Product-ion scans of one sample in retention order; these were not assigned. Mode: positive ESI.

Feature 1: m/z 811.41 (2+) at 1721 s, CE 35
ions = {
    308.13: 45,
    456.23: 44,
    666.08: 204,
    680.11: 718,
    680.94: 126,
    722.67: 220,
    727.75: 73,
    736.36: 831,
    737.01: 1000,
    788.05: 233,
    788.92: 85,
    793.15: 119,
    793.99: 58,
    801.69: 57,
    994.67: 60,
    1065.49: 116,
    1066.46: 62,
    1164.52: 251,
    1165.50: 210,
    1166.56: 40,
    1221.73: 122,
    1222.73: 84
}

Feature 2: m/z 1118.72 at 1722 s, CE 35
ions = {
    449.41: 154,
    647.04: 447,
    662.36: 1000,
    816.83: 793,
    834.50: 597,
    860.41: 284,
    971.33: 126,
    992.99: 346,
    1060.48: 637,
    1078.60: 438,
    1079.35: 283,
    1100.47: 835
}

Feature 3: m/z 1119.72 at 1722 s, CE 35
ions = {
    614.99: 124,
    777.58: 254,
    962.69: 93,
    1061.73: 88,
    1102.55: 1000,
    1120.03: 105
}

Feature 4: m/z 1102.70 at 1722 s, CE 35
ions = {
    339.12: 79,
    372.18: 51,
    485.29: 235,
    486.24: 188,
    487.25: 81,
    504.22: 49,
    505.41: 42,
    607.28: 101,
    608.30: 70,
    647.29: 379,
    648.30: 226,
    665.24: 1000,
    666.29: 865,
    891.33: 85,
    892.37: 152,
    893.47: 70,
    971.53: 79,
    1043.45: 95,
    1044.45: 208,
    1074.51: 61,
    1083.55: 171,
    1084.66: 382
}

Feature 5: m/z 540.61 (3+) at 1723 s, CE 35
ions = {
    208.00: 360,
    226.05: 213,
    239.82: 169,
    283.17: 351,
    306.99: 217,
    375.04: 535,
    378.32: 396,
    407.90: 239,
    428.12: 339,
    438.18: 354,
    441.39: 301,
    457.76: 348,
    475.52: 197,
    482.92: 192,
    494.90: 1000,
    501.94: 536,
    509.08: 286,
    512.29: 108,
    522.30: 873,
    523.32: 633,
    669.02: 414,
    736.40: 539
}

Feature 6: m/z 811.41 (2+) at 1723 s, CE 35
ions = {
    666.16: 118,
    680.12: 515,
    680.98: 129,
    722.67: 165,
    723.51: 31,
    727.76: 59,
    736.63: 1000,
    737.48: 236,
    787.89: 79,
    788.52: 169,
    793.30: 76,
    794.08: 41,
    801.74: 50,
    994.47: 34,
    1065.44: 56,
    1066.44: 47,
    1164.53: 119,
    1165.55: 118,
    1166.58: 47,
    1221.56: 74,
    1222.56: 59,
    1223.54: 27
}

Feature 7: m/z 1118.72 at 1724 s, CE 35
ions = {
    486.12: 859,
    602.47: 679,
    633.61: 1000,
    1101.63: 416
}

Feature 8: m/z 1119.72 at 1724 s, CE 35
ions = {
    486.22: 140,
    794.36: 735,
    807.13: 407,
    962.73: 342,
    1008.58: 758,
    1035.15: 745,
    1079.72: 637,
    1084.14: 1000,
    1091.88: 587
}

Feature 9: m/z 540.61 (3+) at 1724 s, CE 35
ions = {
    185.15: 127,
    237.32: 164,
    245.08: 121,
    259.17: 164,
    279.97: 131,
    343.39: 247,
    361.96: 191,
    366.29: 255,
    375.81: 189,
    423.16: 230,
    427.31: 119,
    443.12: 724,
    462.39: 115,
    471.76: 144,
    491.60: 231,
    497.05: 264,
    522.01: 216,
    523.48: 231,
    525.07: 276,
    533.89: 325,
    682.73: 163,
    736.38: 1000
}

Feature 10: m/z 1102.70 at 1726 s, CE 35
ions = {
    339.15: 77,
    391.26: 60,
    485.28: 213,
    486.27: 175,
    487.15: 48,
    504.22: 67,
    607.22: 97,
    608.38: 61,
    632.20: 49,
    647.29: 273,
    648.36: 229,
    665.28: 1000,
    666.26: 877,
    891.24: 74,
    892.40: 122,
    893.50: 86,
    971.48: 65,
    989.51: 48,
    1043.32: 112,
    1044.30: 217,
    1083.64: 170,
    1084.54: 376
}

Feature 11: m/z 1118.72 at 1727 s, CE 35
ions = {
    652.76: 231,
    664.28: 367,
    759.46: 475,
    782.49: 359,
    942.24: 144,
    956.60: 667,
    1032.50: 759,
    1064.43: 359,
    1072.40: 1000
}

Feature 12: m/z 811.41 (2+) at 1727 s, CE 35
ions = {
    308.13: 26,
    666.13: 104,
    667.10: 28,
    679.78: 189,
    680.44: 393,
    722.65: 115,
    723.52: 28,
    728.01: 56,
    736.64: 1000,
    737.44: 239,
    787.79: 76,
    788.59: 158,
    793.59: 96,
    801.79: 47,
    995.51: 27,
    1065.50: 59,
    1066.51: 64,
    1164.56: 128,
    1165.60: 113,
    1166.62: 37,
    1221.56: 57,
    1222.55: 53
}

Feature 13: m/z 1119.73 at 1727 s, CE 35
ions = {
    605.25: 288,
    811.07: 226,
    908.67: 250,
    963.04: 325,
    1087.42: 146,
    1091.60: 512,
    1100.83: 1000,
    1101.53: 147
}

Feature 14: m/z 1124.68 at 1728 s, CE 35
ions = {
    863.54: 23,
    864.55: 18,
    898.52: 16,
    899.60: 14,
    948.62: 11,
    949.54: 15,
    994.61: 73,
    995.66: 66,
    1037.76: 32,
    1038.66: 37,
    1062.78: 17,
    1065.70: 958,
    1066.64: 1000,
    1067.59: 15,
    1095.65: 32,
    1096.66: 44,
    1105.67: 205,
    1106.69: 252
}

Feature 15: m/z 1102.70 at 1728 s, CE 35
ions = {
    339.21: 83,
    372.28: 49,
    485.27: 237,
    486.20: 194,
    487.21: 66,
    504.20: 90,
    536.22: 47,
    607.28: 105,
    608.30: 91,
    647.39: 316,
    648.34: 239,
    665.25: 1000,
    666.32: 782,
    891.57: 61,
    892.45: 102,
    893.27: 125,
    971.49: 77,
    989.56: 52,
    1043.58: 73,
    1044.43: 254,
    1083.79: 160,
    1084.70: 449
}

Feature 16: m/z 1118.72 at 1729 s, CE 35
ions = {
    764.37: 250,
    1072.96: 126,
    1079.64: 1000
}

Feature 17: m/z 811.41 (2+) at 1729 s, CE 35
ions = {
    666.15: 156,
    667.03: 42,
    679.85: 248,
    680.62: 564,
    722.68: 132,
    723.57: 45,
    727.95: 84,
    736.33: 493,
    737.00: 1000,
    737.95: 39,
    788.21: 217,
    789.00: 73,
    793.59: 137,
    801.78: 57,
    994.48: 39,
    1065.50: 64,
    1066.49: 63,
    1164.51: 171,
    1165.54: 182,
    1166.57: 50,
    1221.55: 71,
    1222.59: 81
}

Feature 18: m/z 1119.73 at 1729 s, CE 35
ions = {
    880.97: 144,
    888.65: 139,
    910.39: 48,
    934.48: 286,
    1042.60: 72,
    1067.34: 82,
    1091.83: 143,
    1096.28: 1000,
    1101.84: 148
}

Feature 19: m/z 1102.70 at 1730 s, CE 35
ions = {
    339.16: 101,
    485.25: 240,
    486.27: 173,
    504.21: 51,
    514.33: 49,
    598.29: 42,
    607.29: 127,
    608.31: 74,
    647.30: 340,
    648.25: 267,
    665.25: 1000,
    666.25: 728,
    834.75: 47,
    892.40: 131,
    893.38: 70,
    971.49: 87,
    989.50: 52,
    1043.65: 126,
    1044.43: 214,
    1074.65: 59,
    1083.55: 101,
    1084.55: 413
}

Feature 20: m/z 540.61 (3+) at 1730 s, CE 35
ions = {
    232.10: 216,
    262.79: 216,
    309.50: 310,
    317.64: 148,
    378.06: 198,
    442.30: 153,
    450.35: 320,
    451.37: 161,
    465.46: 161,
    472.05: 130,
    477.29: 296,
    478.44: 199,
    483.00: 418,
    492.14: 178,
    493.76: 441,
    499.16: 147,
    503.28: 429,
    504.08: 160,
    505.31: 323,
    522.27: 255,
    736.33: 1000,
    897.52: 144
}

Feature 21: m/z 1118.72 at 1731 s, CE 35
ions = {
    486.88: 370,
    667.87: 361,
    794.47: 1000,
    806.52: 382,
    875.46: 952,
    958.41: 351,
    1100.79: 243
}

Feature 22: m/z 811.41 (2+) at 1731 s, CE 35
ions = {
    666.22: 221,
    680.13: 804,
    681.04: 150,
    722.44: 91,
    723.08: 146,
    727.79: 100,
    736.31: 681,
    737.02: 1000,
    738.00: 42,
    788.14: 258,
    788.99: 90,
    793.47: 121,
    801.76: 82,
    994.41: 55,
    995.42: 40,
    1065.48: 96,
    1066.51: 91,
    1164.49: 200,
    1165.54: 205,
    1166.58: 55,
    1221.60: 87,
    1222.58: 60
}

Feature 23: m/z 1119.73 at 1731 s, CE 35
ions = {
    558.64: 986,
    609.33: 230,
    1005.55: 1000,
    1008.85: 364
}

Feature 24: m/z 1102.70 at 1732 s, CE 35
ions = {
    339.15: 65,
    357.33: 51,
    391.32: 52,
    485.32: 228,
    486.38: 166,
    487.36: 95,
    607.17: 132,
    608.30: 78,
    647.26: 266,
    648.24: 311,
    665.26: 1000,
    666.36: 997,
    891.49: 116,
    892.49: 198,
    893.45: 123,
    971.54: 110,
    989.57: 57,
    1043.76: 47,
    1044.45: 259,
    1074.59: 57,
    1083.74: 141,
    1084.58: 480
}

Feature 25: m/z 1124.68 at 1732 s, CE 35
ions = {
    863.57: 18,
    864.67: 23,
    898.59: 12,
    899.55: 17,
    949.55: 14,
    994.58: 52,
    995.71: 63,
    1037.67: 19,
    1038.62: 38,
    1062.85: 20,
    1065.66: 555,
    1066.63: 1000,
    1067.57: 22,
    1095.59: 25,
    1096.65: 42,
    1105.62: 133,
    1106.62: 242
}

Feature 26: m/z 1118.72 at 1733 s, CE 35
ions = {
    492.08: 694,
    843.51: 336,
    908.68: 472,
    1014.66: 1000,
    1073.68: 898,
    1078.21: 450
}

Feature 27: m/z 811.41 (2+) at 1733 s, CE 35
ions = {
    456.21: 41,
    666.17: 158,
    680.10: 697,
    681.04: 103,
    722.63: 172,
    723.55: 61,
    728.07: 61,
    736.33: 707,
    737.06: 1000,
    788.20: 228,
    788.97: 73,
    792.75: 41,
    793.69: 89,
    801.75: 61,
    994.43: 37,
    1065.52: 101,
    1066.53: 51,
    1164.54: 201,
    1165.60: 161,
    1166.64: 49,
    1221.65: 83,
    1222.56: 73
}

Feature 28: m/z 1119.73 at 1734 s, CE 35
ions = {
    532.22: 240,
    647.08: 393,
    667.82: 352,
    683.77: 484,
    793.63: 1000,
    896.80: 754,
    957.60: 181
}

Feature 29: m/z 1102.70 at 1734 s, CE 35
ions = {
    339.23: 78,
    485.32: 285,
    486.32: 266,
    504.40: 61,
    607.26: 117,
    608.26: 85,
    647.27: 356,
    648.26: 262,
    665.28: 996,
    666.36: 1000,
    746.26: 56,
    874.56: 49,
    891.26: 101,
    892.36: 178,
    970.57: 75,
    971.44: 103,
    989.50: 54,
    1043.42: 102,
    1044.53: 279,
    1074.51: 62,
    1083.71: 178,
    1084.65: 658
}

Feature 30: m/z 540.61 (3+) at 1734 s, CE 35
ions = {
    227.34: 98,
    261.99: 421,
    284.33: 194,
    378.03: 356,
    410.34: 799,
    459.45: 234,
    495.43: 163,
    512.58: 485,
    522.56: 434,
    523.26: 1000
}

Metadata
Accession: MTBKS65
